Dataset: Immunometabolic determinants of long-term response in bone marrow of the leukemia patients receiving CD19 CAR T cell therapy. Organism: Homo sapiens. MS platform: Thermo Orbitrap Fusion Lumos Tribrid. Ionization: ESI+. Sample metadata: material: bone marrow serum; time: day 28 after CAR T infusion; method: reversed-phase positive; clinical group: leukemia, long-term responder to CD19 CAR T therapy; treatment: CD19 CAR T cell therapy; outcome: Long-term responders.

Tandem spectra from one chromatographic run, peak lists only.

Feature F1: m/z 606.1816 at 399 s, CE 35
| m/z | rel. int. |
|---|---|
| 99.9138 | 5 |
| 147.1114 | 5 |
| 165.0178 | 52 |
| 183.0286 | 20 |
| 294.2539 | 6 |
| 315.0860 | 100 |
| 339.9628 | 5 |
| 402.3687 | 6 |
| 478.3314 | 5 |
| 491.1177 | 10 |
| 494.1165 | 6 |
| 525.1429 | 5 |

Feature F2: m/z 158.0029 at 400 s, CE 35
| m/z | rel. int. |
|---|---|
| 46.0287 | 2 |
| 55.9342 | 4 |
| 56.9646 | 4 |
| 58.0649 | 2 |
| 60.9862 | 19 |
| 63.0019 | 3 |
| 67.0540 | 3 |
| 70.0649 | 4 |
| 72.9369 | 2 |
| 74.9371 | 3 |
| 75.9351 | 9 |
| 78.9967 | 100 |
| 80.9448 | 5 |
| 93.9458 | 2 |
| 95.0853 | 4 |
| 97.0072 | 100 |
| 106.9916 | 53 |
| 116.9617 | 3 |
| 116.9659 | 4 |
| 125.0020 | 23 |

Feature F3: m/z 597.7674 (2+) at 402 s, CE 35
| m/z | rel. int. |
|---|---|
| 102.0546 | 30 |
| 118.0858 | 92 |
| 118.0899 | 20 |
| 120.0804 | 58 |
| 129.1017 | 65 |
| 145.0604 | 21 |
| 169.0603 | 26 |
| 172.0714 | 22 |
| 175.1073 | 100 |
| 178.2903 | 22 |
| 187.0711 | 37 |
| 232.1290 | 28 |
| 233.1647 | 26 |
| 271.1388 | 22 |
| 274.1027 | 19 |
| 284.0871 | 20 |
| 289.1503 | 75 |
| 410.1294 | 23 |
| 418.1923 | 49 |
| 428.1415 | 33 |
| 446.1534 | 26 |
| 480.8834 | 20 |
| 489.2286 | 88 |
| 593.2189 | 38 |
| 688.2936 | 27 |
| 706.3004 | 22 |
| 777.3350 | 32 |
| 881.4688 | 19 |

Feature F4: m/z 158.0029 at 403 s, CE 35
| m/z | rel. int. |
|---|---|
| 41.0385 | 3 |
| 42.0337 | 3 |
| 43.0177 | 3 |
| 55.0541 | 3 |
| 56.9645 | 3 |
| 60.9862 | 23 |
| 63.0019 | 4 |
| 67.0539 | 3 |
| 70.0649 | 4 |
| 74.9373 | 4 |
| 75.9351 | 10 |
| 78.9967 | 100 |
| 80.9446 | 3 |
| 93.9457 | 4 |
| 95.0852 | 3 |
| 97.0072 | 97 |
| 102.0126 | 2 |
| 106.9915 | 50 |
| 125.0020 | 26 |

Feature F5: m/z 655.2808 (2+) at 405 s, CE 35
| m/z | rel. int. |
|---|---|
| 102.0545 | 16 |
| 118.0858 | 64 |
| 120.0803 | 43 |
| 129.1017 | 49 |
| 169.0600 | 20 |
| 175.1071 | 100 |
| 185.0551 | 25 |
| 187.0709 | 30 |
| 201.0864 | 16 |
| 232.1288 | 20 |
| 242.0764 | 24 |
| 244.0920 | 15 |
| 271.1392 | 24 |
| 289.1502 | 79 |
| 372.1502 | 17 |
| 389.1293 | 16 |
| 400.1816 | 14 |
| 418.1924 | 61 |
| 489.2289 | 98 |
| 561.1779 | 25 |
| 602.3130 | 28 |
| 690.2330 | 18 |
| 708.2454 | 35 |
| 803.3171 | 14 |
| 821.3298 | 43 |
| 822.3323 | 19 |
| 892.3654 | 31 |
| 1021.4080 | 16 |

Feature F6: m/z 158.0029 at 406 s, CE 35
| m/z | rel. int. |
|---|---|
| 56.9646 | 3 |
| 60.9862 | 10 |
| 70.0649 | 3 |
| 74.9373 | 3 |
| 75.9350 | 6 |
| 78.9967 | 49 |
| 93.9455 | 3 |
| 95.0854 | 2 |
| 97.0072 | 100 |
| 106.9915 | 25 |
| 116.9660 | 2 |
| 120.0232 | 7 |
| 125.0021 | 24 |

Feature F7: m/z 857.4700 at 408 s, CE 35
| m/z | rel. int. |
|---|---|
| 178.2913 | 4 |
| 260.1057 | 3 |
| 789.9746 | 3 |
| 817.0665 | 5 |
| 817.1921 | 5 |
| 817.3185 | 9 |
| 817.4434 | 8 |
| 817.5668 | 4 |
| 817.6934 | 3 |
| 831.1978 | 3 |
| 851.6645 | 3 |
| 852.9652 | 3 |
| 853.0627 | 2 |
| 855.5677 | 5 |
| 855.6649 | 3 |
| 855.7678 | 3 |
| 855.8643 | 3 |
| 855.9689 | 4 |
| 857.4677 | 100 |

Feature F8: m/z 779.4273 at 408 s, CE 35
| m/z | rel. int. |
|---|---|
| 178.2894 | 7 |
| 260.1057 | 5 |
| 678.3814 | 4 |
| 678.7159 | 4 |
| 682.6306 | 6 |
| 725.9261 | 4 |
| 726.3973 | 5 |
| 726.5060 | 13 |
| 726.6166 | 13 |
| 726.7284 | 8 |
| 726.8400 | 6 |
| 775.4270 | 5 |
| 777.7875 | 9 |
| 779.4266 | 100 |

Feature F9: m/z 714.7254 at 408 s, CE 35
| m/z | rel. int. |
|---|---|
| 149.6108 | 6 |
| 149.6212 | 5 |
| 260.1055 | 6 |
| 654.0551 | 7 |
| 654.2562 | 4 |
| 709.9705 | 5 |
| 712.9745 | 9 |
| 713.0576 | 9 |
| 714.7252 | 100 |

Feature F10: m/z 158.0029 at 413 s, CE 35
| m/z | rel. int. |
|---|---|
| 41.0384 | 4 |
| 43.0177 | 3 |
| 44.0494 | 2 |
| 44.9914 | 2 |
| 55.0540 | 2 |
| 55.9341 | 2 |
| 56.9646 | 4 |
| 57.0698 | 2 |
| 58.0649 | 3 |
| 60.9862 | 24 |
| 63.0019 | 4 |
| 69.0697 | 3 |
| 70.0649 | 3 |
| 72.9369 | 2 |
| 74.9373 | 4 |
| 75.9351 | 13 |
| 78.9967 | 100 |
| 80.9448 | 4 |
| 86.0961 | 5 |
| 93.9459 | 5 |
| 95.0852 | 3 |
| 97.0072 | 83 |
| 102.0130 | 2 |
| 106.9915 | 53 |
| 116.9660 | 3 |
| 125.0022 | 22 |

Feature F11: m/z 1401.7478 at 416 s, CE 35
| m/z | rel. int. |
|---|---|
| 149.6081 | 10 |
| 149.6166 | 12 |
| 155.7605 | 10 |
| 189.0865 | 16 |
| 217.0814 | 16 |
| 232.1398 | 12 |
| 452.2350 | 13 |
| 509.7485 | 12 |
| 510.2495 | 9 |
| 574.2697 | 27 |
| 574.7718 | 15 |
| 631.7826 | 100 |
| 632.2841 | 56 |
| 632.7856 | 24 |
| 633.2862 | 9 |
| 688.3251 | 14 |
| 716.8356 | 46 |
| 717.3367 | 28 |
| 717.8383 | 12 |
| 774.3497 | 31 |
| 774.8491 | 18 |
| 802.8593 | 50 |
| 803.3607 | 36 |
| 803.8618 | 15 |
| 853.3828 | 18 |
| 853.8848 | 14 |
| 1399.4093 | 10 |
| 1400.0707 | 13 |

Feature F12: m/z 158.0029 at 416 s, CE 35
| m/z | rel. int. |
|---|---|
| 41.0385 | 3 |
| 43.0177 | 4 |
| 44.9914 | 2 |
| 55.0541 | 2 |
| 55.9342 | 3 |
| 56.9646 | 3 |
| 57.0697 | 2 |
| 58.0649 | 4 |
| 60.9862 | 21 |
| 63.0019 | 3 |
| 67.0540 | 4 |
| 70.0649 | 3 |
| 74.9373 | 3 |
| 75.9351 | 10 |
| 78.9967 | 100 |
| 80.9448 | 4 |
| 93.9457 | 4 |
| 95.0853 | 3 |
| 97.0072 | 93 |
| 106.9915 | 53 |
| 116.9614 | 3 |
| 116.9656 | 4 |
| 120.0232 | 3 |
| 125.0021 | 21 |

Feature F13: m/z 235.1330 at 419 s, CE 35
| m/z | rel. int. |
|---|---|
| 58.0649 | 4 |
| 86.0961 | 100 |

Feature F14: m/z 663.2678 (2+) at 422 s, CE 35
| m/z | rel. int. |
|---|---|
| 103.0539 | 2 |
| 106.0495 | 6 |
| 120.0804 | 100 |
| 121.0837 | 6 |
| 230.0770 | 2 |
| 235.1077 | 3 |
| 240.1343 | 5 |
| 253.1181 | 23 |
| 254.1210 | 2 |
| 268.1290 | 2 |
| 337.1506 | 2 |
| 382.1728 | 5 |
| 497.1996 | 6 |
| 594.2171 | 2 |
| 611.2436 | 5 |
| 723.2617 | 2 |
| 740.2855 | 12 |
| 741.2877 | 3 |
| 852.3039 | 2 |
| 869.3279 | 4 |
| 909.3273 | 3 |
| 926.3495 | 9 |
| 927.3533 | 3 |
| 1073.4180 | 5 |
| 1074.4210 | 2 |

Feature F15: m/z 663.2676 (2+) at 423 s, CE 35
| m/z | rel. int. |
|---|---|
| 103.0539 | 3 |
| 106.0494 | 6 |
| 120.0803 | 100 |
| 121.0837 | 18 |
| 230.0767 | 3 |
| 240.1340 | 5 |
| 253.1177 | 13 |
| 254.1208 | 4 |
| 268.1282 | 2 |
| 337.1490 | 3 |
| 382.1717 | 3 |
| 497.1992 | 4 |
| 498.2013 | 2 |
| 566.2191 | 2 |
| 611.2424 | 2 |
| 723.2719 | 3 |
| 740.2821 | 5 |
| 741.2847 | 7 |
| 927.3502 | 5 |

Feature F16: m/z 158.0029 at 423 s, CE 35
| m/z | rel. int. |
|---|---|
| 41.0384 | 4 |
| 43.0177 | 5 |
| 55.9341 | 3 |
| 58.0649 | 5 |
| 60.0443 | 2 |
| 60.9862 | 22 |
| 63.0019 | 4 |
| 67.0541 | 3 |
| 70.0648 | 4 |
| 74.9373 | 4 |
| 75.0259 | 3 |
| 75.9350 | 13 |
| 78.9967 | 97 |
| 93.0364 | 2 |
| 93.9453 | 5 |
| 97.0072 | 100 |
| 102.0125 | 3 |
| 102.0911 | 3 |
| 106.9915 | 66 |
| 112.1116 | 2 |
| 116.9617 | 3 |
| 116.9660 | 2 |
| 120.0232 | 3 |
| 125.0021 | 25 |

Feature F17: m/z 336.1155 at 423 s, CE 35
| m/z | rel. int. |
|---|---|
| 76.0066 | 8 |
| 90.1245 | 10 |
| 93.9379 | 9 |
| 95.0852 | 12 |
| 97.0643 | 33 |
| 101.0594 | 18 |
| 115.0751 | 12 |
| 123.0801 | 22 |
| 131.1248 | 12 |
| 138.0549 | 16 |
| 198.0595 | 29 |
| 336.1147 | 100 |

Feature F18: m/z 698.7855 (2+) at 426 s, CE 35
| m/z | rel. int. |
|---|---|
| 120.0806 | 100 |
| 121.0839 | 6 |
| 159.0762 | 7 |
| 177.0869 | 68 |
| 178.2883 | 6 |
| 207.1124 | 8 |
| 230.0771 | 5 |
| 235.1076 | 12 |
| 240.1341 | 10 |
| 306.1447 | 4 |
| 324.1551 | 15 |
| 337.1505 | 5 |
| 382.1718 | 9 |
| 497.1985 | 13 |
| 610.7446 | 5 |
| 611.2430 | 11 |
| 645.2563 | 4 |
| 654.2610 | 5 |
| 723.2593 | 5 |
| 740.2831 | 21 |
| 741.2847 | 7 |
| 852.3021 | 4 |
| 869.3248 | 8 |
| 909.3223 | 6 |
| 926.3454 | 11 |
| 927.3486 | 5 |
| 1073.4133 | 10 |
| 1074.4147 | 6 |

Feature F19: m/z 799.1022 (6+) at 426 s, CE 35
| m/z | rel. int. |
|---|---|
| 129.1020 | 9 |
| 153.1021 | 7 |
| 201.1053 | 12 |
| 215.1387 | 15 |
| 229.1003 | 8 |
| 243.1338 | 38 |
| 298.1220 | 10 |
| 314.1709 | 32 |
| 316.1323 | 12 |
| 399.2596 | 9 |
| 411.2057 | 5 |
| 427.2547 | 19 |
| 473.2718 | 7 |
| 787.6300 | 7 |
| 799.1021 | 89 |
| 873.0700 | 30 |
| 873.2704 | 78 |
| 873.4707 | 100 |
| 873.6710 | 90 |
| 873.8717 | 36 |
| 874.0724 | 13 |
| 874.4753 | 6 |
| 910.2941 | 13 |
| 910.4971 | 7 |
| 984.2831 | 15 |
| 984.5351 | 22 |
| 984.7863 | 14 |
| 985.0336 | 6 |

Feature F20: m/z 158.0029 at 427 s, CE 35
| m/z | rel. int. |
|---|---|
| 41.0384 | 3 |
| 43.0177 | 3 |
| 46.0286 | 2 |
| 55.0540 | 2 |
| 56.9645 | 3 |
| 58.0650 | 4 |
| 60.9862 | 20 |
| 63.0019 | 4 |
| 69.0696 | 3 |
| 70.0649 | 3 |
| 74.9374 | 4 |
| 75.0258 | 2 |
| 75.9350 | 15 |
| 78.9967 | 100 |
| 80.9450 | 3 |
| 93.9456 | 6 |
| 95.0853 | 4 |
| 97.0072 | 83 |
| 106.9916 | 43 |
| 116.9615 | 3 |
| 125.0021 | 20 |

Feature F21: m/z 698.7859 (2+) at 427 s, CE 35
| m/z | rel. int. |
|---|---|
| 120.0805 | 100 |
| 121.0839 | 16 |
| 159.0761 | 7 |
| 177.0870 | 72 |
| 178.0903 | 8 |
| 178.2902 | 4 |
| 207.1130 | 7 |
| 235.1078 | 13 |
| 240.1346 | 10 |
| 268.1292 | 5 |
| 324.1557 | 12 |
| 382.1729 | 8 |
| 497.2007 | 7 |
| 498.2034 | 4 |
| 611.2473 | 10 |
| 645.7608 | 4 |
| 654.7663 | 5 |
| 724.2585 | 4 |
| 740.2881 | 10 |
| 741.2854 | 12 |
| 742.2877 | 4 |
| 853.3015 | 4 |
| 869.3287 | 4 |
| 870.3287 | 5 |
| 909.3331 | 4 |
| 926.3536 | 5 |
| 927.3553 | 8 |
| 1074.4181 | 11 |

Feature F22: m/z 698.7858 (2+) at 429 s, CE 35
| m/z | rel. int. |
|---|---|
| 120.0805 | 100 |
| 121.0839 | 8 |
| 149.6053 | 4 |
| 149.6156 | 5 |
| 159.0762 | 7 |
| 177.0869 | 76 |
| 178.0904 | 6 |
| 185.0557 | 5 |
| 207.1124 | 6 |
| 231.0615 | 5 |
| 235.1078 | 12 |
| 240.1344 | 13 |
| 268.1293 | 7 |
| 324.1559 | 13 |
| 337.1511 | 5 |
| 345.1049 | 7 |
| 382.1733 | 4 |
| 497.2005 | 5 |
| 498.1848 | 6 |
| 612.2303 | 6 |
| 723.2603 | 5 |
| 741.2716 | 17 |
| 742.2733 | 6 |
| 870.3163 | 6 |
| 927.3369 | 7 |
| 928.3391 | 5 |
| 1074.4073 | 7 |
| 1075.4106 | 5 |

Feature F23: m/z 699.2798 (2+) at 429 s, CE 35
| m/z | rel. int. |
|---|---|
| 120.0805 | 100 |
| 121.0838 | 5 |
| 159.0762 | 7 |
| 177.0869 | 77 |
| 178.2896 | 8 |
| 185.0556 | 5 |
| 207.1126 | 7 |
| 235.1078 | 12 |
| 240.1343 | 15 |
| 244.0930 | 5 |
| 268.1293 | 7 |
| 306.1451 | 4 |
| 324.1558 | 14 |
| 337.1510 | 4 |
| 345.1047 | 5 |
| 383.1571 | 4 |
| 474.1480 | 4 |
| 497.2005 | 6 |
| 498.1844 | 8 |
| 611.2419 | 4 |
| 646.2488 | 4 |
| 723.2620 | 5 |
| 741.2709 | 17 |
| 742.2733 | 5 |
| 870.3137 | 9 |
| 927.3364 | 10 |
| 1074.4052 | 11 |
| 1075.4053 | 5 |

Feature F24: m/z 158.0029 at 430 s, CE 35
| m/z | rel. int. |
|---|---|
| 41.0385 | 3 |
| 43.0177 | 3 |
| 55.0540 | 3 |
| 55.9342 | 3 |
| 56.9646 | 3 |
| 58.0650 | 3 |
| 60.9862 | 8 |
| 67.0540 | 3 |
| 70.0648 | 4 |
| 74.9372 | 3 |
| 75.0258 | 2 |
| 75.9351 | 9 |
| 78.9967 | 49 |
| 80.9448 | 3 |
| 93.0362 | 2 |
| 93.9456 | 3 |
| 95.0854 | 4 |
| 97.0072 | 100 |
| 102.0128 | 3 |
| 106.9915 | 25 |
| 116.9616 | 3 |
| 116.9661 | 2 |
| 120.0232 | 11 |
| 125.0022 | 31 |
| 148.0179 | 3 |

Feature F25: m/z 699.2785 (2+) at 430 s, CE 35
| m/z | rel. int. |
|---|---|
| 120.0803 | 100 |
| 121.0836 | 23 |
| 159.0758 | 10 |
| 169.0600 | 5 |
| 177.0865 | 84 |
| 178.0900 | 11 |
| 178.2852 | 10 |
| 178.2933 | 7 |
| 185.0552 | 5 |
| 207.1122 | 5 |
| 231.0606 | 8 |
| 235.1070 | 10 |
| 240.1337 | 9 |
| 244.0929 | 7 |
| 263.5604 | 4 |
| 267.1866 | 5 |
| 322.1635 | 5 |
| 324.1544 | 14 |
| 485.6003 | 5 |
| 498.1823 | 8 |
| 656.0877 | 5 |
| 723.7083 | 5 |
| 723.8914 | 6 |
| 741.2688 | 11 |
| 742.2704 | 12 |
| 928.3350 | 9 |
| 1069.5747 | 5 |
| 1075.3994 | 6 |

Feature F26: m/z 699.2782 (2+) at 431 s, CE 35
| m/z | rel. int. |
|---|---|
| 120.0803 | 100 |
| 121.0838 | 7 |
| 149.5792 | 7 |
| 149.5882 | 6 |
| 149.5972 | 15 |
| 149.6067 | 25 |
| 149.6166 | 27 |
| 149.6266 | 19 |
| 149.6354 | 8 |
| 159.0759 | 8 |
| 177.0865 | 85 |
| 178.0903 | 9 |
| 178.2858 | 7 |
| 207.1122 | 11 |
| 235.1075 | 10 |
| 240.1341 | 12 |
| 306.1442 | 6 |
| 324.1547 | 13 |
| 480.1725 | 6 |
| 655.7542 | 6 |
| 723.2571 | 8 |
| 741.2685 | 16 |
| 742.2750 | 7 |
| 870.3157 | 7 |
| 892.3101 | 5 |
| 927.3317 | 11 |
| 928.3379 | 6 |
| 1074.3967 | 9 |

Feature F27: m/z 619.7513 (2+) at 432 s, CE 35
| m/z | rel. int. |
|---|---|
| 102.0549 | 2 |
| 103.0541 | 3 |
| 120.0806 | 100 |
| 121.0839 | 5 |
| 166.0861 | 55 |
| 167.0894 | 4 |
| 177.1022 | 5 |
| 230.0771 | 3 |
| 240.1343 | 6 |
| 268.1289 | 3 |
| 313.1547 | 6 |
| 337.1506 | 4 |
| 382.1720 | 4 |
| 497.1983 | 7 |
| 594.2159 | 2 |
| 611.2411 | 4 |
| 723.2585 | 2 |
| 740.2834 | 11 |
| 741.2862 | 4 |
| 869.3243 | 3 |
| 909.3221 | 3 |
| 926.3456 | 6 |
| 927.3488 | 2 |

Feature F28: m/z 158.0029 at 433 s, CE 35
| m/z | rel. int. |
|---|---|
| 41.0385 | 4 |
| 42.0337 | 2 |
| 42.9223 | 2 |
| 43.0177 | 3 |
| 46.0287 | 3 |
| 55.0541 | 4 |
| 55.9342 | 2 |
| 56.9646 | 3 |
| 57.0698 | 3 |
| 58.0648 | 3 |
| 60.9862 | 19 |
| 63.0018 | 2 |
| 67.0540 | 4 |
| 70.0649 | 3 |
| 74.9373 | 5 |
| 75.0260 | 3 |
| 75.9351 | 16 |
| 76.0254 | 2 |
| 78.9967 | 94 |
| 93.9457 | 5 |
| 95.0852 | 5 |
| 97.0072 | 100 |
| 102.0126 | 3 |
| 106.9916 | 54 |
| 108.9325 | 2 |
| 116.9614 | 4 |
| 125.0022 | 25 |
| 156.0068 | 2 |

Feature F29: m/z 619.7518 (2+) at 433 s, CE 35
| m/z | rel. int. |
|---|---|
| 120.0805 | 100 |
| 121.0839 | 20 |
| 166.0861 | 56 |
| 167.0895 | 12 |
| 177.1022 | 5 |
| 178.2893 | 6 |
| 230.0775 | 3 |
| 240.1346 | 5 |
| 313.1556 | 5 |
| 314.1591 | 3 |
| 337.1510 | 3 |
| 382.1727 | 4 |
| 383.1756 | 2 |
| 497.2006 | 5 |
| 498.2035 | 5 |
| 611.2452 | 2 |
| 612.2467 | 2 |
| 723.2717 | 3 |
| 724.2645 | 3 |
| 740.2872 | 6 |
| 741.2900 | 8 |
| 742.2910 | 2 |
| 870.3324 | 3 |
| 909.3353 | 2 |
| 910.3283 | 4 |
| 926.3513 | 3 |
| 927.3548 | 5 |
| 928.3577 | 2 |

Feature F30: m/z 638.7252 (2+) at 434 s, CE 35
| m/z | rel. int. |
|---|---|
| 120.0803 | 23 |
| 121.0837 | 1 |
| 166.0857 | 2 |
| 178.2875 | 1 |
| 240.1340 | 1 |
| 311.1004 | 3 |
| 325.0974 | 4 |
| 375.6213 | 4 |
| 389.6189 | 2 |
| 390.6289 | 1 |
| 437.1449 | 2 |
| 440.1428 | 2 |
| 454.1396 | 2 |
| 482.6508 | 5 |
| 483.1492 | 2 |
| 491.6557 | 7 |
| 492.1577 | 2 |
| 505.1631 | 1 |
| 542.1873 | 3 |
| 542.6842 | 2 |
| 556.1847 | 2 |
| 556.6796 | 3 |
| 565.1902 | 12 |
| 565.6912 | 6 |
| 630.2150 | 3 |
| 638.7242 | 100 |
| 649.1877 | 2 |
| 964.2900 | 1 |

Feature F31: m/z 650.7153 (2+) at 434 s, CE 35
| m/z | rel. int. |
|---|---|
| 103.0541 | 2 |
| 120.0803 | 100 |
| 121.0836 | 7 |
| 166.0857 | 23 |
| 177.1017 | 3 |
| 178.2831 | 4 |
| 178.2931 | 5 |
| 313.1541 | 3 |
| 347.0829 | 2 |
| 554.1765 | 5 |
| 554.6758 | 4 |
| 568.1735 | 2 |
| 619.2024 | 2 |
| 627.7124 | 3 |
| 628.2106 | 3 |
| 633.2028 | 3 |
| 637.1461 | 3 |
| 638.1339 | 2 |
| 641.7087 | 6 |
| 642.2098 | 5 |
| 650.7117 | 14 |
| 655.1548 | 4 |
| 970.2627 | 2 |
| 988.2811 | 2 |
| 989.2715 | 2 |
| 1099.3156 | 2 |
| 1117.3286 | 4 |
| 1135.3441 | 2 |

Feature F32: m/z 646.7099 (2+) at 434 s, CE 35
| m/z | rel. int. |
|---|---|
| 102.0545 | 5 |
| 103.0538 | 5 |
| 104.0616 | 9 |
| 105.0694 | 6 |
| 120.0803 | 100 |
| 121.0836 | 8 |
| 122.0960 | 5 |
| 131.0486 | 14 |
| 149.6015 | 7 |
| 149.6116 | 11 |
| 149.6218 | 9 |
| 149.6313 | 5 |
| 166.0857 | 22 |
| 177.1017 | 7 |
| 252.1375 | 10 |
| 285.0641 | 5 |
| 333.0840 | 7 |
| 436.0928 | 5 |
| 453.1186 | 6 |
| 550.1738 | 46 |
| 550.6758 | 36 |
| 551.1772 | 10 |
| 624.2112 | 6 |
| 624.7123 | 5 |
| 646.7109 | 60 |
| 665.1610 | 10 |
| 794.1989 | 6 |
| 980.2646 | 9 |

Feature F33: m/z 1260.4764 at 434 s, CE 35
| m/z | rel. int. |
|---|---|
| 227.0633 | 6 |
| 245.0888 | 6 |
| 266.0735 | 9 |
| 367.1217 | 14 |
| 374.1314 | 12 |
| 376.1591 | 8 |
| 392.1584 | 6 |
| 404.1525 | 10 |
| 421.1786 | 6 |
| 447.1954 | 52 |
| 453.1227 | 10 |
| 470.1484 | 38 |
| 519.1794 | 30 |
| 521.2001 | 9 |
| 571.2126 | 8 |
| 600.1903 | 7 |
| 605.2298 | 6 |
| 617.2164 | 27 |
| 633.2224 | 12 |
| 734.2697 | 28 |
| 747.2560 | 12 |
| 762.2665 | 16 |
| 764.2842 | 46 |
| 863.3120 | 15 |
| 891.3053 | 9 |
| 966.3427 | 7 |
| 1113.4061 | 18 |
| 1260.4757 | 100 |

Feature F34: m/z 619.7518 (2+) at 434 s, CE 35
| m/z | rel. int. |
|---|---|
| 120.0803 | 100 |
| 121.0837 | 23 |
| 149.5748 | 11 |
| 149.5840 | 10 |
| 149.5935 | 20 |
| 149.6022 | 47 |
| 149.6124 | 64 |
| 149.6225 | 54 |
| 149.6322 | 30 |
| 149.6411 | 12 |
| 149.6498 | 13 |
| 149.6589 | 10 |
| 166.0857 | 43 |
| 167.0896 | 12 |
| 178.2822 | 10 |
| 178.2906 | 25 |
| 210.9660 | 9 |
| 239.2452 | 11 |
| 273.7933 | 11 |
| 391.5427 | 10 |
| 507.0215 | 11 |
| 508.9387 | 10 |
| 533.3982 | 10 |
| 576.4727 | 9 |
| 596.2116 | 11 |
| 819.4902 | 11 |
| 1123.2388 | 10 |
| 1216.8623 | 10 |

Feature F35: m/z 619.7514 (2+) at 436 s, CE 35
| m/z | rel. int. |
|---|---|
| 103.0538 | 2 |
| 120.0803 | 100 |
| 121.0837 | 5 |
| 131.0487 | 2 |
| 166.0857 | 60 |
| 167.0891 | 4 |
| 177.1017 | 7 |
| 178.2899 | 12 |
| 230.0755 | 2 |
| 231.0607 | 2 |
| 240.1338 | 7 |
| 244.0926 | 2 |
| 313.1539 | 6 |
| 316.1128 | 2 |
| 337.1486 | 2 |
| 370.1747 | 2 |
| 497.1972 | 4 |
| 723.2537 | 2 |
| 740.2828 | 4 |
| 741.2686 | 6 |
| 742.2695 | 2 |
| 910.3137 | 3 |
| 926.3397 | 3 |
| 927.3358 | 4 |

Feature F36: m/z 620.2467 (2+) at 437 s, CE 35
| m/z | rel. int. |
|---|---|
| 120.0803 | 100 |
| 121.0837 | 5 |
| 149.5916 | 5 |
| 149.6004 | 11 |
| 149.6106 | 17 |
| 149.6210 | 13 |
| 149.6310 | 7 |
| 149.6399 | 4 |
| 149.6480 | 4 |
| 166.0857 | 58 |
| 167.0891 | 7 |
| 177.1017 | 5 |
| 178.2876 | 5 |
| 230.0764 | 3 |
| 240.1338 | 8 |
| 244.0926 | 3 |
| 268.1279 | 3 |
| 313.1542 | 9 |
| 345.1035 | 4 |
| 478.5182 | 2 |
| 498.1804 | 4 |
| 611.2395 | 4 |
| 660.2139 | 3 |
| 740.2853 | 3 |
| 741.2669 | 8 |
| 870.3068 | 3 |
| 910.3063 | 3 |
| 927.3357 | 4 |

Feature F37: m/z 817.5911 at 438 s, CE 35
| m/z | rel. int. |
|---|---|
| 130.0647 | 29 |
| 136.0752 | 39 |
| 159.0912 | 29 |
| 178.2835 | 33 |
| 178.2935 | 27 |
| 644.8989 | 32 |
| 647.1876 | 29 |
| 647.3293 | 50 |
| 647.4721 | 59 |
| 647.6161 | 61 |
| 687.3647 | 30 |
| 730.8743 | 28 |
| 733.3751 | 34 |
| 733.5411 | 51 |
| 733.7083 | 47 |
| 751.8788 | 34 |
| 752.0472 | 31 |
| 752.2140 | 27 |
| 754.7145 | 32 |
| 754.8834 | 41 |
| 755.0504 | 100 |
| 755.2171 | 76 |
| 755.3848 | 68 |
| 755.5517 | 34 |
| 786.4328 | 56 |
| 814.9979 | 28 |
| 817.5923 | 46 |

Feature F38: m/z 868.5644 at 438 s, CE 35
| m/z | rel. int. |
|---|---|
| 120.0804 | 45 |
| 136.0754 | 63 |
| 149.6020 | 50 |
| 149.6121 | 69 |
| 149.6224 | 55 |
| 647.3310 | 45 |
| 687.3699 | 46 |
| 754.8867 | 83 |
| 755.0543 | 63 |
| 755.2209 | 88 |
| 755.3865 | 100 |
| 786.4391 | 65 |
| 866.0030 | 96 |
| 866.3749 | 46 |
| 866.7733 | 81 |
| 868.5694 | 51 |

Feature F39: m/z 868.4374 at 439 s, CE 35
| m/z | rel. int. |
|---|---|
| 120.0803 | 8 |
| 136.0753 | 10 |
| 373.2076 | 9 |
| 647.3285 | 8 |
| 647.4719 | 9 |
| 687.3652 | 8 |
| 752.2134 | 9 |
| 754.8824 | 12 |
| 755.0488 | 13 |
| 755.2151 | 19 |
| 755.3841 | 12 |
| 755.5500 | 10 |
| 786.4330 | 13 |
| 857.4706 | 7 |
| 859.4959 | 11 |
| 862.8776 | 7 |
| 863.8026 | 8 |
| 865.0035 | 10 |
| 865.1211 | 8 |
| 865.7487 | 12 |
| 865.9838 | 7 |
| 866.2592 | 8 |
| 868.4374 | 100 |

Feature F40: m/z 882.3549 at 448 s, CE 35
| m/z | rel. int. |
|---|---|
| 136.0754 | 47 |
| 178.2885 | 71 |
| 671.3696 | 31 |
| 682.3671 | 38 |
| 738.9087 | 41 |
| 739.4092 | 39 |
| 759.4085 | 33 |
| 802.0906 | 50 |
| 802.4249 | 82 |
| 802.7597 | 60 |
| 861.7911 | 33 |
| 861.9598 | 100 |
| 862.2085 | 36 |
| 862.2952 | 48 |
| 879.2984 | 33 |
| 879.6884 | 40 |
| 879.8608 | 38 |

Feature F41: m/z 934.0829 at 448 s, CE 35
| m/z | rel. int. |
|---|---|
| 136.0753 | 33 |
| 178.2853 | 54 |
| 738.9056 | 30 |
| 802.0867 | 27 |
| 802.4228 | 65 |
| 802.7550 | 32 |
| 927.7910 | 28 |
| 928.8932 | 39 |
| 930.6523 | 37 |
| 931.5504 | 100 |
| 932.1366 | 41 |
| 932.3711 | 32 |

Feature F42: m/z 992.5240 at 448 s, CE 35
| m/z | rel. int. |
|---|---|
| 149.6021 | 22 |
| 149.6127 | 31 |
| 149.6226 | 24 |
| 802.4210 | 28 |
| 802.7545 | 21 |
| 892.9908 | 21 |
| 940.4048 | 34 |
| 940.5002 | 20 |
| 987.4410 | 19 |
| 987.8269 | 19 |
| 988.5274 | 24 |
| 988.9780 | 39 |
| 989.2014 | 25 |
| 989.5704 | 29 |
| 989.7708 | 20 |
| 990.2063 | 38 |
| 990.7791 | 34 |
| 990.8986 | 20 |
| 991.0194 | 29 |
| 992.5280 | 100 |

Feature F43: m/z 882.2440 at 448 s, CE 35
| m/z | rel. int. |
|---|---|
| 136.0751 | 47 |
| 178.2822 | 41 |
| 178.2921 | 100 |
| 682.8630 | 35 |
| 738.9057 | 51 |
| 802.0870 | 80 |
| 802.4226 | 62 |
| 802.7567 | 66 |
| 861.8684 | 43 |
| 861.9533 | 58 |
| 862.0407 | 44 |
| 862.1221 | 37 |
| 862.2038 | 60 |
| 870.6257 | 41 |
| 879.1232 | 47 |
| 879.6783 | 44 |
| 880.0218 | 44 |

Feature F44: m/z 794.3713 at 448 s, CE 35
| m/z | rel. int. |
|---|---|
| 136.0753 | 34 |
| 178.2865 | 100 |
| 626.8353 | 39 |
| 671.0330 | 44 |
| 671.3659 | 37 |
| 682.3631 | 51 |
| 708.3787 | 30 |
| 714.0522 | 61 |
| 738.9041 | 33 |
| 739.4050 | 33 |
| 750.3433 | 29 |
| 790.6179 | 32 |
| 790.8586 | 31 |
| 790.9797 | 31 |
| 791.3160 | 36 |
| 792.1219 | 28 |
| 792.3776 | 27 |
| 794.3647 | 64 |

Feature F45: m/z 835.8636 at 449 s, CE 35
| m/z | rel. int. |
|---|---|
| 178.2859 | 100 |
| 671.0344 | 32 |
| 671.3671 | 32 |
| 682.3641 | 40 |
| 714.0503 | 32 |
| 738.9058 | 36 |
| 795.6541 | 44 |
| 802.0847 | 54 |
| 802.4203 | 46 |
| 802.7603 | 45 |
| 833.4914 | 34 |
| 833.7576 | 40 |
| 834.3417 | 49 |
| 835.8584 | 91 |

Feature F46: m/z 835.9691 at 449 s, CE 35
| m/z | rel. int. |
|---|---|
| 136.0751 | 48 |
| 178.2915 | 92 |
| 671.0343 | 42 |
| 671.3665 | 38 |
| 682.3624 | 37 |
| 713.7195 | 40 |
| 738.9072 | 44 |
| 759.4061 | 36 |
| 802.0892 | 45 |
| 802.4212 | 86 |
| 802.7576 | 56 |
| 803.0896 | 34 |
| 831.2311 | 32 |
| 833.0529 | 38 |
| 833.5457 | 39 |
| 833.8146 | 41 |
| 835.9768 | 100 |

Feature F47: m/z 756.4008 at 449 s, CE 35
| m/z | rel. int. |
|---|---|
| 136.0752 | 46 |
| 178.2871 | 100 |
| 477.2500 | 25 |
| 512.7697 | 24 |
| 623.6753 | 32 |
| 647.3547 | 25 |
| 671.0332 | 30 |
| 671.3666 | 41 |
| 671.7029 | 26 |
| 682.3631 | 32 |
| 708.3777 | 24 |
| 714.0533 | 33 |
| 738.9001 | 32 |
| 739.0349 | 49 |
| 739.4042 | 24 |
| 745.7598 | 33 |
| 749.8381 | 30 |
| 753.7335 | 31 |
| 754.3503 | 26 |
| 754.6874 | 30 |
| 756.4007 | 70 |

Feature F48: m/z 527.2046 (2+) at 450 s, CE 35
| m/z | rel. int. |
|---|---|
| 85.0283 | 4 |
| 113.0232 | 3 |
| 127.0352 | 18 |
| 175.5842 | 4 |
| 188.5920 | 6 |
| 194.5919 | 4 |
| 273.6192 | 9 |
| 274.1207 | 2 |
| 307.6508 | 3 |
| 308.1356 | 51 |
| 308.6371 | 15 |
| 314.1355 | 5 |
| 342.1668 | 79 |
| 342.6681 | 30 |
| 344.1454 | 2 |
| 351.1719 | 100 |
| 351.6733 | 37 |
| 392.2080 | 4 |
| 402.1920 | 2 |
| 406.2233 | 2 |
| 430.1827 | 4 |
| 439.1879 | 86 |
| 439.6895 | 39 |
| 460.2706 | 3 |
| 546.2306 | 9 |
| 547.2333 | 2 |
| 614.2928 | 6 |
| 701.3356 | 5 |

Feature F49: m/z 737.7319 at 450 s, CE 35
| m/z | rel. int. |
|---|---|
| 120.0808 | 3 |
| 129.1023 | 4 |
| 171.1129 | 1 |
| 187.1080 | 2 |
| 213.0872 | 2 |
| 724.5083 | 1 |
| 726.0628 | 2 |
| 726.1732 | 2 |
| 726.2861 | 5 |
| 726.3968 | 5 |
| 726.5079 | 6 |
| 726.6194 | 4 |
| 726.7310 | 3 |
| 726.8427 | 2 |
| 726.9549 | 1 |
| 732.6223 | 1 |
| 732.7313 | 1 |
| 732.8428 | 1 |
| 735.4018 | 1 |
| 735.5142 | 4 |
| 735.6256 | 3 |
| 735.7375 | 5 |
| 735.8491 | 4 |
| 735.9595 | 3 |
| 736.0729 | 3 |
| 736.1821 | 2 |
| 737.7325 | 100 |

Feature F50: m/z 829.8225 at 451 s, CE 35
| m/z | rel. int. |
|---|---|
| 120.0803 | 2 |
| 129.1017 | 5 |
| 171.1123 | 1 |
| 187.1072 | 2 |
| 213.0863 | 2 |
| 314.1341 | 1 |
| 814.8123 | 1 |
| 816.6918 | 2 |
| 816.8159 | 2 |
| 816.9392 | 5 |
| 817.0652 | 6 |
| 817.1909 | 4 |
| 817.3143 | 3 |
| 817.4426 | 2 |
| 817.5646 | 1 |
| 822.4348 | 1 |
| 823.9434 | 1 |
| 824.1951 | 2 |
| 824.3160 | 2 |
| 827.3196 | 4 |
| 827.4462 | 5 |
| 827.5696 | 6 |
| 827.6954 | 4 |
| 827.8202 | 5 |
| 827.9455 | 3 |
| 829.8196 | 100 |

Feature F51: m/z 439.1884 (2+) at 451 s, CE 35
| m/z | rel. int. |
|---|---|
| 85.0283 | 5 |
| 113.0232 | 3 |
| 127.0353 | 27 |
| 175.5842 | 6 |
| 188.5921 | 8 |
| 194.5919 | 5 |
| 273.6191 | 8 |
| 274.1208 | 2 |
| 308.1356 | 40 |
| 308.6371 | 15 |
| 314.1356 | 3 |
| 338.1609 | 3 |
| 342.1666 | 56 |
| 342.6680 | 24 |
| 344.1454 | 3 |
| 351.1719 | 100 |
| 351.6733 | 42 |
| 392.2078 | 5 |
| 402.1923 | 2 |
| 406.2227 | 2 |
| 439.1891 | 9 |
| 460.2703 | 3 |
| 546.2304 | 6 |
| 547.2333 | 2 |
| 614.2921 | 3 |
